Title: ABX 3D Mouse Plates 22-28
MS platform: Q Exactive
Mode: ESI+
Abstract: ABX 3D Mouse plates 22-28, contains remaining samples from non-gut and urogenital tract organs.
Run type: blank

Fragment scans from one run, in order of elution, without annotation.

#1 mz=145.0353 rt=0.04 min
{122.019, 100} / {121.966, 14} / {84.960, 12} / {97.008, 5}

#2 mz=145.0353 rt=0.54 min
{122.019, 100} / {121.966, 12} / {84.960, 10} / {97.008, 6} / {104.009, 4}

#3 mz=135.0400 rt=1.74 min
{107.049, 100} / {55.935, 76} / {72.938, 54} / {90.948, 51} / {125.961, 23} / {107.951, 18} / {76.933, 15} / {117.959, 15} / {87.037, 14}

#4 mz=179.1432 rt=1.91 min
{179.143, 100} / {155.975, 22} / {174.985, 12} / {119.049, 11} / {102.948, 5} / {140.951, 4} / {58.065, 4} / {156.970, 3} / {84.938, 3} / {132.958, 3}

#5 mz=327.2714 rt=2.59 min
{95.016, 100} / {77.006, 46} / {327.273, 25} / {310.311, 5} / {81.070, 4}

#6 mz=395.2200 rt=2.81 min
{331.178, 100} / {174.990, 72} / {189.006, 62} / {313.168, 58} / {173.011, 54} / {158.995, 42} / {116.972, 37} / {177.005, 37} / {349.188, 35} / {145.017, 27}

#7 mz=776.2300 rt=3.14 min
{299.062, 100} / {91.057, 96} / {355.070, 90} / {73.047, 75} / {285.009, 73} / {359.029, 47} / {167.056, 37} / {223.064, 36} / {225.043, 29} / {149.045, 27}

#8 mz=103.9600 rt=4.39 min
{62.930, 100}

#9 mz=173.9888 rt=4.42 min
{118.967, 100} / {132.081, 34} / {74.072, 16}

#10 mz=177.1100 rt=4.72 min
{177.114, 100} / {136.087, 38} / {137.082, 10} / {135.092, 7} / {136.098, 6} / {137.072, 6} / {79.105, 5}

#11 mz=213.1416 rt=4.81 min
{213.142, 100} / {145.043, 27} / {129.048, 10} / {195.132, 8} / {121.957, 7} / {78.875, 6} / {130.114, 6} / {69.936, 6} / {183.859, 5}

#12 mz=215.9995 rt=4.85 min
{87.977, 100} / {173.989, 50}

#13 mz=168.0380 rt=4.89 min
{117.960, 100} / {118.968, 40} / {135.970, 19} / {125.082, 15} / {126.066, 11} / {104.952, 11} / {86.941, 6} / {125.091, 6} / {109.076, 4} / {126.077, 4}

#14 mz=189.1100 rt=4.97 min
{172.087, 100} / {148.087, 66} / {107.061, 27} / {106.905, 20} / {167.055, 16} / {80.894, 9} / {66.011, 9}

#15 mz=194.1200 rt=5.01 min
{194.117, 100} / {135.044, 70} / {58.066, 18} / {153.078, 6} / {87.977, 5} / {184.140, 4}

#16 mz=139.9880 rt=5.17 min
{116.972, 100} / {57.935, 16} / {98.961, 10} / {139.988, 6}

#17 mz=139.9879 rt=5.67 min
{116.972, 100} / {57.935, 17} / {98.961, 10} / {139.988, 6}

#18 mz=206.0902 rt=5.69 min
{115.964, 100} / {206.089, 22} / {58.066, 18} / {133.975, 18} / {184.002, 6} / {123.044, 6} / {163.098, 5} / {165.065, 5} / {165.114, 5} / {189.091, 5}

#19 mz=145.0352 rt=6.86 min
{122.019, 100} / {121.966, 84} / {62.929, 16} / {103.956, 10} / {84.960, 10} / {118.967, 7} / {126.955, 6} / {104.008, 5} / {97.008, 5}

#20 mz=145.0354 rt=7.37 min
{122.019, 100} / {121.966, 14} / {84.960, 11} / {97.008, 6} / {104.009, 5}

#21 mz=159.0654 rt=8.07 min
{113.964, 100} / {128.951, 93} / {72.937, 81} / {55.935, 78} / {90.948, 56} / {135.946, 55} / {131.975, 48} / {146.962, 46} / {57.034, 30} / {153.956, 28}

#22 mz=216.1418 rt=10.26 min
{216.142, 100} / {151.938, 26} / {133.927, 25} / {176.146, 21} / {92.053, 14} / {108.859, 3} / {177.939, 2} / {212.027, 2} / {92.901, 2}

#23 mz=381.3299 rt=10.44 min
{381.330, 100} / {145.043, 19} / {129.048, 9} / {363.318, 5} / {137.839, 4} / {356.768, 4} / {353.044, 4} / {159.915, 4} / {80.999, 3} / {66.025, 3}

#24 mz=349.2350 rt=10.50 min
{349.235, 100} / {300.177, 5} / {121.939, 5} / {122.959, 5} / {52.001, 4}

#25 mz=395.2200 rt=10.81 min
{331.177, 100} / {189.006, 73} / {313.168, 62} / {173.011, 57} / {174.990, 52} / {349.190, 45} / {158.995, 40} / {131.000, 37} / {177.006, 35} / {116.985, 26}

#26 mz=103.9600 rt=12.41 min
{62.929, 100}

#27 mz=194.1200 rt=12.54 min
{194.117, 100} / {135.044, 57} / {58.066, 15} / {176.082, 8} / {152.117, 7} / {140.967, 6} / {149.989, 6} / {176.857, 6} / {57.003, 4} / {51.018, 4}

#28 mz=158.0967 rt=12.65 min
{158.097, 100} / {117.960, 23} / {90.977, 14} / {102.091, 11} / {115.964, 3}

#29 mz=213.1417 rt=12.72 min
{213.142, 100} / {129.048, 17} / {145.044, 14} / {195.132, 9} / {197.111, 8}

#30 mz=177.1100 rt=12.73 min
{177.114, 100} / {136.087, 34} / {135.092, 8} / {50.918, 6} / {135.018, 5} / {70.104, 5}

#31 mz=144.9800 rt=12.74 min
{121.966, 100} / {62.930, 20} / {103.956, 14} / {144.982, 5}

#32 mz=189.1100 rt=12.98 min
{172.087, 100} / {148.087, 53} / {107.060, 22} / {106.905, 18} / {147.931, 17} / {149.024, 15} / {149.082, 14} / {171.944, 13} / {147.092, 12}

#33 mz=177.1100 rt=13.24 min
{177.114, 100} / {136.087, 33} / {135.091, 6} / {68.050, 5}

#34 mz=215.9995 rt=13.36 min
{87.977, 100} / {173.989, 43}

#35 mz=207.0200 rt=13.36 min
{115.964, 100} / {133.975, 24} / {184.002, 10} / {165.991, 8} / {165.114, 6}

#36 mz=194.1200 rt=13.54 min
{194.116, 100} / {135.044, 71} / {87.977, 10} / {58.066, 10} / {82.892, 6}

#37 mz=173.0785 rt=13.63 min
{173.079, 100} / {87.977, 3} / {132.081, 2} / {89.071, 2} / {118.967, 2} / {129.112, 2} / {57.070, 1}

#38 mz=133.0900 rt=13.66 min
{64.928, 100} / {89.002, 99} / {123.965, 90} / {98.007, 40} / {89.060, 35} / {117.959, 22} / {90.001, 17} / {105.954, 12} / {118.967, 7} / {99.006, 5}

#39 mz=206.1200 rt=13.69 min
{115.964, 100} / {206.117, 22} / {133.975, 18} / {58.066, 17} / {165.114, 12} / {184.002, 8} / {116.053, 7} / {165.992, 6} / {164.118, 5} / {189.090, 5}

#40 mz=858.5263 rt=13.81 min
{207.998, 100} / {120.966, 53} / {90.977, 19} / {110.021, 9} / {158.965, 8} / {226.952, 6} / {390.404, 5} / {132.101, 5}

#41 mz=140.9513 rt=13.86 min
{116.972, 100} / {118.967, 34} / {57.935, 20} / {98.961, 11} / {74.097, 10} / {59.931, 6} / {98.071, 5} / {140.951, 4}

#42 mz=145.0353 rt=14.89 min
{122.019, 100} / {121.966, 63} / {84.960, 11} / {62.930, 11} / {103.955, 7} / {126.956, 7} / {97.008, 5} / {118.968, 5} / {104.009, 5}

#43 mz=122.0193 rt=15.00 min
{122.019, 100} / {97.008, 17} / {62.929, 7} / {78.997, 6} / {99.003, 5} / {104.009, 5} / {116.966, 4} / {60.987, 3} / {80.945, 3} / {72.937, 2}

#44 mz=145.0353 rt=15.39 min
{122.019, 100} / {121.966, 14} / {84.960, 11} / {97.008, 5} / {104.009, 4}
